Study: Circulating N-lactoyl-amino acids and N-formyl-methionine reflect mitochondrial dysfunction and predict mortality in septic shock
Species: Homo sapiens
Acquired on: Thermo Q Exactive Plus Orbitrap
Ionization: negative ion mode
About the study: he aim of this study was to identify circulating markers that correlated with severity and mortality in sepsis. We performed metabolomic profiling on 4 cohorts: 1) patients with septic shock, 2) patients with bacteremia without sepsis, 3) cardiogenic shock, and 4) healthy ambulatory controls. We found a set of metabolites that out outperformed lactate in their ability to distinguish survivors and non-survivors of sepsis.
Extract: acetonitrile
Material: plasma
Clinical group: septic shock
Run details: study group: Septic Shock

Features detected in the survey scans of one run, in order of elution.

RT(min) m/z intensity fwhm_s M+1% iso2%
3.74 121.044 6.5e4 12 - -
3.74 157.062 6.0e4 14 - -
3.74 133.051 5.7e4 4 - -
3.76 111.045 7.1e5 6 - -
3.76 129.036 6.4e5 6 - -
3.76 105.053 6.2e5 5 - -
3.76 287.123 6.1e5 5 28 -
3.76 94.981 5.8e5 5 - -
3.76 252.063 5.6e5 5 - -
3.76 103.044 4.7e5 5 - -
3.76 195.033 4.5e5 6 - -
3.76 237.025 4.4e5 5 - -
3.76 103.037 4.1e5 6 - -
3.76 229.119 4.1e5 6 - -
3.76 144.030 3.7e5 5 - -
3.76 103.043 3.6e5 6 - -
3.76 103.006 3.6e5 5 - -
3.76 180.034 3.5e5 6 - -
3.76 231.992 3.1e5 5 - -
3.76 256.237 2.7e5 28 - -
3.76 255.160 2.6e5 7 - -
3.76 106.981 2.5e5 5 - -
3.76 167.046 2.4e5 11 - -
3.76 251.021 2.4e5 6 - -
3.76 125.991 2.4e5 5 - -
3.76 220.115 2.3e5 5 - -
3.76 145.014 2.2e5 6 - -
3.76 72.993 2.2e5 18 - -
3.76 85.030 2.1e5 7 - -
3.76 217.086 2.0e5 5 - -
3.76 132.055 2.0e5 5 - -
3.76 234.081 2.0e5 6 - -
3.76 253.083 2.0e5 5 - -
3.76 103.045 1.9e5 5 - -
3.76 108.063 1.9e5 5 - -
3.76 240.984 1.8e5 5 - -
3.76 128.040 1.6e5 5 - -
3.76 143.071 1.5e5 52 - -
3.76 186.114 1.5e5 6 - -
3.76 275.095 1.5e5 7 - -
3.76 157.087 1.4e5 13 - -
3.76 260.096 1.4e5 7 - -
3.76 103.036 1.4e5 6 - -
3.76 237.055 1.3e5 5 - -
3.76 106.063 1.3e5 5 - -
3.76 159.030 1.3e5 10 - -
3.76 99.045 1.1e5 7 - -
3.76 213.058 1.1e5 5 - -
3.76 187.061 9.9e4 11 - -
3.76 172.062 8.1e4 10 - -
3.76 158.046 7.8e4 8 - -
3.76 189.004 7.6e4 7 - -
3.76 188.093 7.1e4 5 - -
3.76 144.992 7.0e4 11 - -
3.76 282.252 6.2e4 21 - -
3.76 310.093 5.5e4 5 - -
3.76 199.098 5.3e4 11 - -
3.76 153.030 5.3e4 12 - -
3.76 126.020 4.6e4 19 - -
3.76 145.087 4.5e4 14 - -
3.76 295.228 4.4e4 15 - -
3.76 512.269 4.4e4 6 - -
3.78 115.040 5.6e5 14 - -
3.78 259.130 4.6e5 7 - -
3.78 139.007 3.9e5 5 - -
3.78 100.004 3.5e5 7 - -
3.78 590.301 3.4e5 5 - -
3.78 249.061 3.2e5 6 - -
3.78 284.991 2.7e5 6 - -
3.78 243.160 2.3e5 7 - -
3.78 312.823 2.2e5 33 - -
3.78 247.100 2.0e5 5 - -
3.78 253.145 1.9e5 7 - -
3.78 337.058 1.9e5 6 - -
3.78 137.024 1.8e5 19 - -
3.78 210.033 1.7e5 6 - -
3.78 103.074 1.6e5 6 - -
3.78 297.028 1.6e5 6 - -
3.78 305.055 1.6e5 7 - -
3.78 206.017 1.4e5 8 - -
3.78 116.077 1.3e5 6 - -
3.78 248.064 1.2e5 10 - -
3.78 112.040 1.2e5 23 - -
3.78 341.124 1.0e5 7 - -
3.78 250.025 9.9e4 6 - -
3.78 228.043 9.7e4 5 - -
3.78 269.212 9.6e4 29 - -
3.78 171.103 9.1e4 46 - -
3.78 93.035 9.1e4 8 - -
3.78 150.056 8.7e4 13 - -
3.78 114.056 8.2e4 17 - -
3.78 92.975 7.6e4 28 - -
3.78 140.035 7.5e4 10 - -
3.78 573.238 6.7e4 7 - -
3.78 141.031 6.4e4 34 - -
3.78 297.244 6.2e4 18 - -
3.78 169.087 4.9e4 12 - -
3.78 647.309 4.7e4 8 - -
3.78 97.030 4.6e4 15 - -
3.80 207.014 6.8e5 8 - -
